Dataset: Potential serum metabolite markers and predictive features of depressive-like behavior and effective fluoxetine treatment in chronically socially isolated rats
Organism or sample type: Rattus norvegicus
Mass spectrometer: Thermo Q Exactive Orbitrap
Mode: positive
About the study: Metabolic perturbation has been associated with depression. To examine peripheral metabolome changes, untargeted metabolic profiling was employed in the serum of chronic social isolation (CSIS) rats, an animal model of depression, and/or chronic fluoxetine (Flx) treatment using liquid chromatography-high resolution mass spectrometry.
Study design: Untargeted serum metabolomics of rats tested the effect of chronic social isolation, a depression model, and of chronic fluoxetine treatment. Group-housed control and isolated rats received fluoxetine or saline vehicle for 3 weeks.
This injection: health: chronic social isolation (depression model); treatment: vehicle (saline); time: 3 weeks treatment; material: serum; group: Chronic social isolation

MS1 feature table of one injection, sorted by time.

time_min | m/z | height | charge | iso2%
4.38 | 131.162 | 4.8e4 | - | -
4.38 | 162.055 | 4.5e4 | - | -
4.38 | 372.346 | 3.9e4 | - | -
4.38 | 117.057 | 3.7e4 | - | -
4.38 | 79.990 | 3.0e4 | - | -
4.38 | 171.091 | 2.7e4 | - | -
4.38 | 63.044 | 2.3e4 | - | -
4.38 | 154.990 | 2.3e4 | - | -
4.38 | 164.039 | 2.0e4 | - | -
4.43 | 258.278 | 4.3e5 | 1 | -
4.43 | 137.046 | 1.4e5 | - | -
4.43 | 233.113 | 9.9e4 | - | -
4.43 | 251.077 | 9.7e4 | - | -
4.43 | 180.047 | 9.5e4 | - | -
4.43 | 236.022 | 7.8e4 | - | -
4.43 | 229.118 | 7.4e4 | - | -
4.43 | 174.051 | 5.1e4 | - | -
4.43 | 83.046 | 1.8e4 | - | -
4.49 | 188.201 | 1.1e6 | - | -
4.49 | 135.063 | 5.6e5 | - | -
4.49 | 342.336 | 2.5e5 | - | -
4.49 | 68.567 | 1.7e5 | - | -
4.49 | 256.263 | 1.6e5 | - | -
4.49 | 132.044 | 1.5e5 | - | -
4.49 | 304.128 | 9.4e4 | - | -
4.49 | 265.128 | 9.0e4 | - | -
4.49 | 368.352 | 6.5e4 | - | -
4.49 | 253.048 | 6.2e4 | - | -
4.49 | 272.123 | 5.1e4 | - | -
4.49 | 403.115 | 4.9e4 | - | -
4.49 | 244.227 | 4.8e4 | - | -
4.49 | 202.143 | 4.1e4 | - | -
4.49 | 83.081 | 3.8e4 | - | -
4.49 | 247.038 | 2.9e4 | - | -
4.49 | 200.091 | 2.2e4 | - | -
4.49 | 124.087 | 2.0e4 | - | -
4.55 | 178.133 | 1.4e5 | - | -
4.55 | 83.069 | 1.1e5 | - | -
4.55 | 423.230 | 9.7e4 | - | -
4.55 | 862.621 | 2.8e4 | - | -
4.55 | 278.211 | 2.3e4 | - | -
4.55 | 161.107 | 1.8e4 | - | -
4.60 | 334.294 | 4.5e5 | 1 | -
4.60 | 449.246 | 2.1e5 | - | -
4.60 | 329.109 | 2.0e5 | - | -
4.60 | 434.383 | 1.5e5 | 1 | -
4.60 | 279.115 | 1.3e5 | - | -
4.60 | 134.054 | 1.2e5 | - | -
4.60 | 402.320 | 9.6e4 | - | -
4.60 | 196.169 | 8.5e4 | - | -
4.60 | 423.194 | 8.3e4 | - | -
4.60 | 418.315 | 7.4e4 | - | -
4.60 | 600.373 | 6.5e4 | - | -
4.60 | 462.266 | 5.7e4 | - | -
4.60 | 83.080 | 5.4e4 | - | -
4.60 | 157.076 | 5.0e4 | - | -
4.60 | 260.258 | 4.8e4 | - | -
4.60 | 285.143 | 2.0e4 | - | -
4.60 | 92.037 | 1.8e4 | - | -
4.60 | 91.058 | 1.7e4 | - | -
4.60 | 134.051 | 1.7e4 | - | -
4.66 | 175.086 | 7.3e5 | 1 | -
4.66 | 248.069 | 6.2e5 | 1 | 7
4.66 | 151.086 | 5.1e5 | 1 | -
4.66 | 88.039 | 4.9e5 | - | -
4.66 | 84.057 | 4.8e5 | - | -
4.66 | 708.141 | 3.5e5 | 1 | 15
4.66 | 478.105 | 3.1e5 | 1 | -
4.66 | 118.065 | 2.2e5 | 1 | -
4.66 | 239.120 | 2.2e5 | - | -
4.66 | 231.043 | 1.9e5 | - | -
4.66 | 312.129 | 1.8e5 | - | -
4.66 | 138.127 | 1.7e5 | - | -
4.66 | 106.065 | 1.6e5 | - | -
4.66 | 461.078 | 1.3e5 | - | -
4.66 | 227.138 | 1.3e5 | 1 | -
4.66 | 498.287 | 1.3e5 | 1 | -
4.66 | 515.314 | 1.1e5 | 1 | -
4.66 | 268.103 | 1.0e5 | - | -
4.66 | 180.088 | 9.1e4 | - | -
4.66 | 317.185 | 7.2e4 | - | -
4.66 | 480.277 | 6.2e4 | - | -
4.66 | 133.052 | 4.6e4 | - | -
4.66 | 713.095 | 4.2e4 | - | -
4.66 | 214.016 | 4.1e4 | - | -
4.66 | 328.320 | 3.0e4 | - | -
4.66 | 61.042 | 3.0e4 | - | -
4.66 | 338.232 | 2.9e4 | - | -
4.66 | 364.095 | 2.8e4 | - | -
4.66 | 416.110 | 2.3e4 | - | -
4.66 | 116.049 | 1.9e4 | - | -
4.66 | 150.058 | 1.8e4 | - | -
4.71 | 374.289 | 3.6e5 | 1 | -
4.71 | 121.039 | 3.5e5 | - | -
4.71 | 369.383 | 2.3e5 | 1 | -
4.71 | 150.127 | 2.0e5 | - | -
4.71 | 245.091 | 1.2e5 | 1 | -
4.71 | 151.123 | 1.0e5 | - | -
4.71 | 134.064 | 9.7e4 | - | -
4.71 | 135.057 | 7.4e4 | - | -
